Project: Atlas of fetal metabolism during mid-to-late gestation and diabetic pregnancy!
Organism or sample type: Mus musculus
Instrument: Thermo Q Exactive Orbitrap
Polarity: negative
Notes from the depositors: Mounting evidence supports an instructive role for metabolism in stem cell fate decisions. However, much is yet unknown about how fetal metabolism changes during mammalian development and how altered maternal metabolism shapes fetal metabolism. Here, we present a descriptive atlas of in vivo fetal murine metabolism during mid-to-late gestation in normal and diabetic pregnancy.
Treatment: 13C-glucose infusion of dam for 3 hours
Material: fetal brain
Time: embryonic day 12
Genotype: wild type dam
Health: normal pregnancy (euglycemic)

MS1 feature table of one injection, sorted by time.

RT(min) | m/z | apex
18.96 | 116.9623 | 1.5e5
18.96 | 536.7273 | 1.2e5
18.96 | 116.9922 | 1.1e5
18.96 | 172.9156 | 1.0e5
18.96 | 160.9713 | 8.2e4
18.96 | 160.8929 | 7.8e4
18.96 | 116.9636 | 7.6e4
18.96 | 430.7377 | 7.0e4
18.96 | 512.6829 | 7.0e4
18.96 | 596.6651 | 6.8e4
18.96 | 116.9504 | 6.6e4
18.96 | 620.7088 | 6.1e4
18.96 | 198.9133 | 5.8e4
18.96 | 476.7258 | 5.8e4
18.96 | 198.9360 | 5.8e4
18.96 | 184.9332 | 5.6e4
18.96 | 116.9758 | 5.6e4
18.96 | 198.8287 | 5.4e4
18.96 | 198.9115 | 5.1e4
18.96 | 498.7720 | 5.0e4
18.96 | 198.8752 | 4.9e4
18.96 | 236.9019 | 4.6e4
18.96 | 156.9182 | 4.4e4
18.96 | 236.7644 | 4.3e4
18.96 | 340.8119 | 3.9e4
18.96 | 598.6640 | 3.9e4
18.96 | 138.8964 | 3.8e4
18.96 | 674.6391 | 3.8e4
18.96 | 116.9398 | 3.7e4
18.96 | 154.9360 | 3.6e4
18.96 | 224.8821 | 3.4e4
18.96 | 698.6189 | 3.4e4
18.96 | 440.7687 | 3.1e4
18.96 | 134.9239 | 3.0e4
18.96 | 150.9454 | 3.0e4
18.96 | 179.9280 | 2.9e4
18.96 | 362.7940 | 2.6e4
18.96 | 118.9705 | 2.4e4
18.96 | 238.8836 | 2.4e4
18.96 | 724.6098 | 1.7e4
18.96 | 482.7980 | 1.7e4
18.96 | 272.8365 | 1.5e4
19.01 | 156.9380 | 7.2e4
19.01 | 658.6655 | 6.3e4
19.01 | 266.0096 | 5.7e4
19.01 | 100.9631 | 5.1e4
19.01 | 618.6471 | 4.9e4
19.01 | 514.6810 | 3.4e4
19.01 | 718.6020 | 3.1e4
19.01 | 160.9389 | 3.0e4
19.01 | 612.6387 | 2.5e4
19.01 | 578.6841 | 2.5e4
19.01 | 138.9899 | 2.4e4
19.01 | 834.5323 | 2.3e4
19.01 | 780.6038 | 2.2e4
19.01 | 552.6746 | 2.2e4
19.01 | 720.6650 | 2.1e4
19.01 | 569.6995 | 2.1e4
19.07 | 116.9448 | 2.1e5
19.07 | 116.9258 | 1.1e5
19.07 | 72.9616 | 8.5e4
19.07 | 161.0027 | 5.6e4
19.07 | 150.9578 | 5.4e4
19.07 | 160.8949 | 4.4e4
19.07 | 72.9520 | 4.3e4
19.07 | 634.6204 | 3.1e4
19.07 | 508.7309 | 2.5e4
19.07 | 198.8311 | 2.3e4
19.07 | 566.6957 | 2.1e4
19.07 | 160.9758 | 1.8e4
19.07 | 736.6383 | 1.7e4
19.13 | 182.8978 | 6.6e4
19.13 | 734.5762 | 2.3e4
19.13 | 577.6866 | 2.3e4
19.13 | 782.6018 | 2.0e4
19.13 | 517.7168 | 2.0e4
19.18 | 574.6832 | 4.2e4
19.18 | 160.9202 | 1.7e4
19.18 | 158.9358 | 1.2e4
19.25 | 628.6627 | 1.7e4
19.25 | 550.7218 | 1.2e4
19.30 | 183.0287 | 7.8e4
19.30 | 91.0296 | 1.2e4
19.30 | 185.1169 | 1.1e4
19.36 | 94.9689 | 2.2e4
19.36 | 237.1331 | 1.3e4
19.47 | 178.9019 | 1.7e4
19.47 | 117.9531 | 1.4e4
19.53 | 514.7080 | 1.3e4
19.53 | 692.6536 | 1.1e4
19.59 | 294.8503 | 2.3e4
19.59 | 498.7358 | 1.6e4
19.59 | 508.7145 | 1.1e4
19.64 | 314.8497 | 3.5e4
19.64 | 340.8283 | 2.1e4
19.64 | 370.8033 | 1.9e4
19.64 | 396.7945 | 1.8e4
19.64 | 392.7730 | 1.6e4
19.64 | 518.7325 | 1.3e4
19.64 | 272.8367 | 1.2e4
19.70 | 94.9686 | 1.9e4
19.70 | 184.9681 | 1.7e4
19.70 | 470.7590 | 1.5e4
19.70 | 118.0075 | 1.3e4
19.76 | 380.8209 | 2.2e4
19.76 | 336.8077 | 1.9e4
19.76 | 266.8918 | 1.8e4
19.76 | 161.9432 | 1.5e4
19.76 | 496.7526 | 1.4e4
19.76 | 365.9654 | 1.3e4
19.76 | 474.7742 | 1.1e4
19.76 | 403.9210 | 1.1e4
19.81 | 182.8985 | 6.9e4
19.81 | 254.8618 | 4.1e4
19.81 | 376.7982 | 2.4e4
19.81 | 184.8915 | 2.2e4
19.81 | 270.8477 | 1.6e4
19.81 | 442.7683 | 1.1e4
19.87 | 182.9909 | 8.9e4
19.87 | 210.9249 | 5.4e4
19.87 | 184.9882 | 3.0e4
19.87 | 360.8240 | 2.7e4
19.87 | 448.7879 | 2.2e4
19.87 | 364.8472 | 1.4e4
19.87 | 426.7940 | 1.4e4
19.87 | 256.8626 | 1.2e4
19.87 | 192.9144 | 1.2e4
19.87 | 256.8948 | 1.2e4
19.87 | 338.8439 | 1.1e4
19.93 | 278.8764 | 3.8e4
19.93 | 320.8327 | 2.4e4
19.93 | 408.8059 | 1.4e4
19.93 | 343.9577 | 1.3e4
19.93 | 426.8069 | 1.3e4
19.93 | 332.8644 | 1.2e4
19.98 | 326.8502 | 8.1e4
19.98 | 270.8921 | 5.3e4
19.98 | 366.8426 | 3.1e4
19.98 | 282.9020 | 2.5e4
19.98 | 344.8503 | 2.4e4
19.98 | 222.9096 | 2.4e4
19.98 | 287.9917 | 1.3e4
20.05 | 250.9177 | 2.1e4
20.05 | 174.9167 | 1.7e4
20.05 | 432.8141 | 1.6e4
20.05 | 304.8594 | 1.6e4
20.05 | 292.8741 | 1.5e4
20.05 | 306.0019 | 1.3e4
20.05 | 240.9208 | 1.3e4
20.05 | 410.8212 | 1.1e4
20.10 | 244.9048 | 1.2e5
20.10 | 182.9375 | 8.1e4
20.10 | 310.8765 | 5.6e4
20.10 | 238.8880 | 5.5e4
20.10 | 370.8512 | 2.9e4
20.10 | 288.8942 | 2.9e4
20.10 | 184.9342 | 2.7e4
20.10 | 330.8585 | 2.4e4
20.10 | 327.9840 | 1.7e4
20.10 | 322.8701 | 1.3e4
20.10 | 352.8398 | 1.3e4
20.10 | 187.9330 | 1.1e4
20.10 | 416.8396 | 1.1e4
20.10 | 240.8888 | 1.1e4
20.10 | 178.9327 | 1.1e4
20.16 | 350.8688 | 2.1e4
20.16 | 392.8329 | 2.0e4
20.16 | 310.8841 | 1.3e4
20.22 | 182.9460 | 2.5e4
20.28 | 182.9798 | 2.4e4
20.28 | 182.9431 | 1.4e4
20.39 | 224.9144 | 1.6e4
20.39 | 118.9500 | 1.5e4
20.45 | 160.9633 | 2.4e4
20.57 | 234.9437 | 3.2e4
20.57 | 94.9690 | 1.8e4
20.57 | 312.9130 | 1.1e4
20.63 | 194.9510 | 1.2e5
20.63 | 376.8591 | 2.9e4
20.69 | 178.9742 | 2.8e4
20.69 | 296.8814 | 1.7e4
20.69 | 352.8932 | 1.1e4
20.74 | 158.9425 | 1.9e4
20.80 | 184.9531 | 1.6e4
20.86 | 354.8772 | 6.2e4
20.86 | 200.9560 | 5.6e4
20.86 | 256.9149 | 1.2e4
20.86 | 124.0388 | 1.2e4
20.86 | 165.9419 | 1.2e4
20.86 | 320.8896 | 1.1e4
20.92 | 276.9250 | 1.7e4
20.98 | 184.9664 | 1.1e5
20.98 | 294.9104 | 4.2e4
20.98 | 171.9587 | 1.4e4
21.04 | 234.9315 | 1.8e4
21.04 | 156.9504 | 1.3e4
21.09 | 134.9840 | 6.0e4
21.09 | 266.9283 | 2.1e4
21.09 | 276.9004 | 1.9e4
21.09 | 292.9153 | 1.9e4
